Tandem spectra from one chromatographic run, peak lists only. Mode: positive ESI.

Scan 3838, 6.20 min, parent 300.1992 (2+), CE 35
++++ [70-100%]: [102.0910 193.1380 300.1983]
+++ [30-70%]: [123.1164 202.1068 216.1224]
++ [10-30%]: [81.0695 84.0805 99.0437 145.0491 159.0647 193.6397 302.1957]
+ [0-10%]: [89.0594 95.0852 115.0386 124.1197 128.1066 149.5977 149.6071 149.6173 149.6269 206.1456 234.1773 283.1746 324.2164 345.2380 416.2267]

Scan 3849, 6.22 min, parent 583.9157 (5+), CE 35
++++ [70-100%]: [791.9072 792.4089]
+++ [30-70%]: [173.1279 626.6700 627.0045 792.9084]
++ [10-30%]: [155.0809 169.1329 178.2865 197.1277 201.1227 228.1334 455.7524 528.2739 528.6080 528.9413 627.3381 645.6774 646.0117 646.3460 669.3565 670.0226 735.7220 736.0560 743.3804 793.4086 841.4422 841.9427]

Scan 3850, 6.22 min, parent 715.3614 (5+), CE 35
++++ [70-100%]: [274.0916]
+++ [30-70%]: [173.1281 186.0757 201.1229 204.0862 292.1024 791.9072 792.4090 939.5013 940.0027 940.5043 972.5197 972.8539 973.1881 973.5215]
++ [10-30%]: [126.0546 138.0545 626.6707 627.0048 729.8927 730.1428 792.9084 968.0132 968.5134 969.0137 973.8523 1244.6555 1245.6555]

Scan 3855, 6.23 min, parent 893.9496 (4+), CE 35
++++ [70-100%]: [274.0914 1040.5453]
+++ [30-70%]: [149.6097 149.6196 968.5156 972.5179 972.8514 1040.2118 1040.8816 1094.5621]
++ [10-30%]: [121.0279 126.0545 138.0546 149.5997 149.6295 173.1280 201.1230 204.0858 292.1023 780.6600 780.9154 792.4078 968.0110 973.1855 1041.2142 1094.8953 1244.6544 1245.1562]

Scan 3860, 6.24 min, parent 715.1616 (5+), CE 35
++++ [70-100%]: [763.3973 763.8983 910.9918 911.4935]
+++ [30-70%]: [169.1334 173.1284 201.1233 607.6644 607.9989 764.3995 811.4337 811.7677 887.4761 911.9940 912.4944 939.5020 940.0040 940.5034]
++ [10-30%]: [197.1283 608.3321 764.8990 811.0999 812.1013 812.9312 813.4321 887.1426 887.8099 941.0049]

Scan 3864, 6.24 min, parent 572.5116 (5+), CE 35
++++ [70-100%]: [763.3977 763.8987]
+++ [30-70%]: [173.1285 607.6647 607.9990 764.3995]
++ [10-30%]: [155.0815 169.1335 197.1285 201.1234 228.1345 254.1501 455.7537 456.2527 509.2677 509.6019 509.9356 608.3328 626.6713 627.0061 627.3396 714.8711 715.3723 717.0501 812.9318 813.4326 910.9915 911.4947]

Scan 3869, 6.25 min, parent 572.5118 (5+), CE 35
++++ [70-100%]: [763.3963 763.8974]
+++ [30-70%]: [173.1283 607.9977 764.3979]
++ [10-30%]: [155.0813 169.1333 197.1282 201.1231 228.1344 456.2516 509.2668 509.6010 509.9347 607.6633 608.3318 627.0049 627.3388 674.3625 714.8690 715.3710 717.0485 717.3825 764.8989 812.9304 813.4316 813.9325 911.4933]

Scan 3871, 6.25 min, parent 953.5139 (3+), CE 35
++++ [70-100%]: [953.5138]
+++ [30-70%]: [1216.6460]
++ [10-30%]: [173.1284 201.1232 1074.5685 1075.0701 1216.1447 1217.1469]
+ [0-10%]: [106.0192 169.1333 228.1344 300.1921 763.3978 763.8984 848.1159 848.4496 910.9920 911.4930 939.5029 940.0054 940.5059 975.0202 975.5233 1010.5393 1011.0392 1075.5720 1167.6166 1217.6481]

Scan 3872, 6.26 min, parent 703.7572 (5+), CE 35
++++ [70-100%]: [274.0923]
+++ [30-70%]: [173.1285 204.0866 292.1031 763.3976 763.8988 910.9918 911.4938 953.5135 953.8481 954.1816 954.5146]
++ [10-30%]: [126.0549 138.0549 144.0655 186.0761 201.1234 607.6646 607.9990 715.6385 715.8883 764.3996 911.9939 939.5026 940.0041 940.5042 1216.6454 1217.1456]

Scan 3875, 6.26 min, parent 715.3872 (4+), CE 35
++++ [70-100%]: [763.3969 763.8976 910.9910 911.4927]
+++ [30-70%]: [173.1283 201.1231 607.6638 607.9984 764.3978 811.4331 911.9929 939.5018 940.0025 940.5037]
++ [10-30%]: [169.1333 197.1282 228.1342 491.2714 608.3317 715.3835 811.0988 811.7665 812.9308 813.4323 887.1412 887.4764 912.4934 1038.5543]

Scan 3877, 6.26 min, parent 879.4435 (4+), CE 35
++++ [70-100%]: [1021.5403]
+++ [30-70%]: [274.0919 953.8472 954.1812 1021.2061 1021.8745 1075.5601 1216.6451]
++ [10-30%]: [126.0547 173.1283 186.0760 201.1232 204.0864 292.1028 766.4073 766.6581 910.9912 911.4927 939.5023 940.0035 953.5123 954.5136 1022.2087 1075.2233 1075.8916 1216.1438 1217.1461 1430.2667]

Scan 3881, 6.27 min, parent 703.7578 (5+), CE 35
++++ [70-100%]: [274.0917 953.8459]
+++ [30-70%]: [204.0863 292.1027 763.3960 763.8967 910.9899 911.4919 940.0018 954.1795 954.5133]
++ [10-30%]: [126.0547 138.0547 173.1282 186.0759 201.1230 607.6628 607.9979 715.6373 715.8850 764.3979 911.9919 912.4922 939.5004 953.5115 954.8468 1216.6431 1217.1429]

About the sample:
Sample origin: Homo sapiens
Acquired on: Thermo Orbitrap Fusion Lumos Tribrid
Material: bone marrow serum
Treatment: CD19 CAR T cell therapy
Time: day 28 after CAR T infusion
Method: reversed-phase positive
Clinical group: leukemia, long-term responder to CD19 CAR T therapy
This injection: outcome: Long-term responders
Dataset: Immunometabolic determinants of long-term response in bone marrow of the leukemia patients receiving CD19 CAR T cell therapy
